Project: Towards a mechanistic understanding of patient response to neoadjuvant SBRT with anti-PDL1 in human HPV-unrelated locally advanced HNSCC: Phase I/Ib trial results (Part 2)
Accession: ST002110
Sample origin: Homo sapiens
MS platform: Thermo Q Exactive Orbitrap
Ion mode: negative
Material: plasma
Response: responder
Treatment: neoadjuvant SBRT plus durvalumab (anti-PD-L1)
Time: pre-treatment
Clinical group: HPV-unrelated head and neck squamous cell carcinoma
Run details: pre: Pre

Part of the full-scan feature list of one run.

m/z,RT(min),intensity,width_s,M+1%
135.893,1.23,5.6e4,33,-
226.830,1.23,4.0e4,28,-
292.945,1.23,3.8e4,25,-
118.925,1.23,3.6e4,22,-
197.807,1.23,3.3e4,2,-
141.029,1.23,3.0e4,42,-
224.938,1.23,2.7e4,34,-
232.059,1.23,2.7e4,14,-
132.899,1.23,2.6e4,35,-
147.044,1.23,2.5e4,14,-
163.951,1.23,2.4e4,44,-
127.013,1.23,2.0e4,41,-
218.959,1.23,1.3e4,36,-
226.927,1.23,1.3e4,25,-
76.968,1.23,1.2e4,32,-
197.042,1.23,1.2e4,16,-
165.836,1.23,1.2e4,32,-
255.822,1.23,1.2e4,32,-
155.960,1.23,1.2e4,18,-
94.924,1.23,1.2e4,24,-
118.898,1.23,1.1e4,35,-
159.030,1.23,1.0e4,13,-
161.011,1.23,9.9e3,23,-
502.860,1.23,9.7e3,2,-
180.921,1.23,9.3e3,17,-
154.025,1.23,8.2e3,28,-
189.077,1.23,8.0e3,12,-
221.946,1.23,7.0e3,3,-
144.040,1.23,6.6e3,11,-
315.924,1.23,6.6e3,6,-
183.102,1.23,6.2e3,4,-
220.887,1.24,2.1e4,52,-
230.012,1.24,1.7e4,6,-
248.978,1.24,1.0e4,16,-
325.818,1.24,9.3e3,27,-
162.030,1.24,8.5e3,28,-
154.946,1.24,7.8e3,6,-
130.013,1.24,6.2e3,4,-
192.927,1.24,1.6e4,5,-
222.976,1.24,9.0e3,3,-
118.013,1.24,7.8e3,31,-
98.011,1.25,8.4e3,3,-
131.035,1.27,1.7e4,13,-
137.045,1.27,1.4e4,26,-
146.045,1.27,9.5e3,38,-
96.027,1.27,7.8e3,2,-
205.072,1.27,6.6e3,18,-
180.040,1.27,6.6e3,7,-
149.060,1.27,6.4e3,3,-
80.915,1.28,1.5e4,15,-
135.030,1.28,1.4e4,29,-
109.014,1.28,6.2e3,5,-
74.023,1.28,1.8e5,44,-
156.920,1.28,8.4e3,36,-
115.001,1.28,5.5e3,4,-
91.029,1.29,1.9e5,7,-
88.002,1.29,4.9e4,42,-
158.892,1.29,3.2e4,36,-
132.922,1.29,2.0e4,39,-
129.018,1.29,1.1e4,17,-
217.108,1.29,9.3e3,21,-
116.078,1.29,7.2e3,7,-
101.974,1.29,6.9e3,3,-
192.927,1.30,1.3e4,3,-
147.920,1.30,1.0e4,38,-
222.884,1.30,9.0e3,36,-
240.910,1.30,8.9e3,37,-
165.041,1.31,2.6e4,18,-
294.030,1.31,1.3e4,15,-
347.003,1.31,1.1e4,38,-
121.003,1.31,9.9e3,40,-
115.989,1.31,8.6e3,9,-
266.834,1.31,7.2e3,6,-
108.044,1.31,7.0e3,7,-
176.046,1.31,6.7e3,6,-
132.029,1.31,1.7e4,40,-
348.001,1.31,1.6e4,32,-
131.045,1.31,1.0e4,20,-
137.054,1.31,8.6e3,5,-
290.945,1.31,6.6e3,4,-
167.056,1.31,6.0e3,5,-
153.066,1.31,5.6e3,7,-
72.992,1.32,8.3e4,45,-
90.018,1.32,3.7e4,37,-
199.804,1.32,1.8e4,9,-
128.045,1.32,1.4e4,40,-
194.056,1.32,9.8e3,11,-
161.947,1.32,7.9e3,25,-
116.070,1.32,7.7e3,4,-
158.938,1.32,6.8e3,5,-
123.038,1.32,6.6e3,14,-
119.060,1.32,6.6e3,5,-
96.976,1.32,6.4e3,19,-
107.925,1.32,6.4e3,7,-
159.040,1.32,6.3e3,4,-
153.029,1.34,1.5e4,17,-
85.998,1.34,1.3e4,40,-
139.014,1.34,9.4e3,39,-
83.049,1.34,1.2e5,12,-
271.080,1.34,8.3e4,9,12
174.889,1.34,4.6e4,44,-
145.049,1.34,4.4e4,14,-
119.024,1.34,3.3e4,52,-
115.014,1.34,2.5e4,41,-
167.031,1.34,2.3e4,12,-
73.015,1.34,2.2e4,39,-
136.014,1.34,1.6e4,36,-
180.066,1.34,1.4e4,17,-
261.051,1.34,1.4e4,10,-
116.948,1.34,8.7e3,11,-
124.998,1.34,8.1e3,8,-
97.028,1.34,7.5e3,17,-
167.045,1.34,5.9e3,3,-
154.897,1.34,5.7e3,3,-
287.045,1.35,1.8e4,8,-
264.836,1.35,7.3e3,23,-
136.039,1.35,6.4e3,5,-
204.063,1.35,6.3e3,3,-
192.928,1.37,1.6e4,4,-
128.070,1.37,8.3e3,29,-
222.976,1.37,7.6e3,9,-
146.071,1.37,6.6e3,8,-
125.054,1.37,6.1e3,4,-
178.050,1.37,3.7e4,9,-
73.039,1.37,3.2e4,40,-
333.050,1.37,2.2e4,8,-
225.074,1.37,1.2e4,13,-
81.033,1.37,1.2e4,16,-
285.095,1.37,7.3e3,6,-
76.986,1.38,4.8e4,37,-
88.987,1.38,3.8e4,37,-
129.029,1.38,3.6e4,45,-
168.040,1.38,1.5e4,11,-
106.013,1.38,9.3e3,31,-
302.952,1.38,7.9e3,9,-
119.033,1.38,7.3e3,11,-
238.954,1.38,7.1e3,5,-
124.954,1.38,6.8e3,15,-
108.027,1.38,6.5e3,14,-
89.924,1.38,6.3e3,4,-
111.038,1.38,5.9e3,6,-
216.853,1.40,1.1e4,38,-
142.025,1.40,1.1e4,36,-
260.941,1.40,6.9e3,4,-
149.060,1.40,6.3e3,6,-
109.014,1.40,5.8e3,4,-
259.007,1.40,5.2e3,7,-
177.077,1.40,5.1e3,2,-
191.946,1.41,6.4e3,7,-
180.041,1.41,6.0e3,5,-
98.011,1.42,9.3e3,7,-
109.998,1.42,6.6e3,12,-
118.925,1.43,3.0e4,6,-
124.998,1.43,6.9e3,4,-
266.834,1.43,6.7e3,8,-
171.955,1.43,6.5e3,6,-
204.981,1.45,1.4e4,4,-
144.019,1.45,6.4e3,5,-
232.921,1.45,6.3e3,11,-
130.013,1.45,5.9e3,9,-
103.002,1.45,2.9e4,33,-
206.871,1.45,6.0e3,9,-
137.054,1.45,5.7e3,5,-
153.867,1.45,5.6e3,10,-
172.885,1.45,5.4e3,10,-
192.927,1.47,1.7e4,6,-
96.027,1.47,5.4e3,4,-
217.072,1.47,5.0e3,2,-
154.050,1.47,4.5e3,4,-
159.030,1.49,5.5e3,5,-
147.019,1.49,4.7e3,3,-
116.042,1.50,6.5e3,7,-
140.985,1.52,4.5e4,41,-
150.888,1.52,1.7e4,7,-
95.979,1.52,1.0e4,35,-
101.974,1.52,7.7e3,10,-
130.058,1.52,6.2e3,3,-
91.029,1.52,1.5e5,3,-
201.112,1.52,2.9e4,10,-
131.035,1.52,8.4e3,4,-
107.925,1.52,5.4e3,13,-
195.810,1.53,2.1e4,17,-
145.051,1.53,1.5e4,7,-
119.060,1.53,6.4e3,19,-
86.006,1.53,4.2e3,2,-
92.928,1.54,5.8e3,4,-
232.997,1.54,5.7e3,4,-
130.094,1.54,5.3e3,3,-
243.909,1.56,1.3e4,37,-
163.839,1.56,1.1e4,32,-
104.010,1.56,8.7e3,17,-
94.040,1.56,8.4e3,12,-
137.054,1.56,6.3e3,10,-
96.027,1.56,6.1e3,10,-
172.976,1.56,5.8e3,5,-
200.880,1.57,1.1e4,38,-
154.946,1.57,6.7e3,12,-
131.035,1.58,1.0e4,7,-
266.834,1.58,8.9e3,5,-
302.952,1.58,6.6e3,13,-
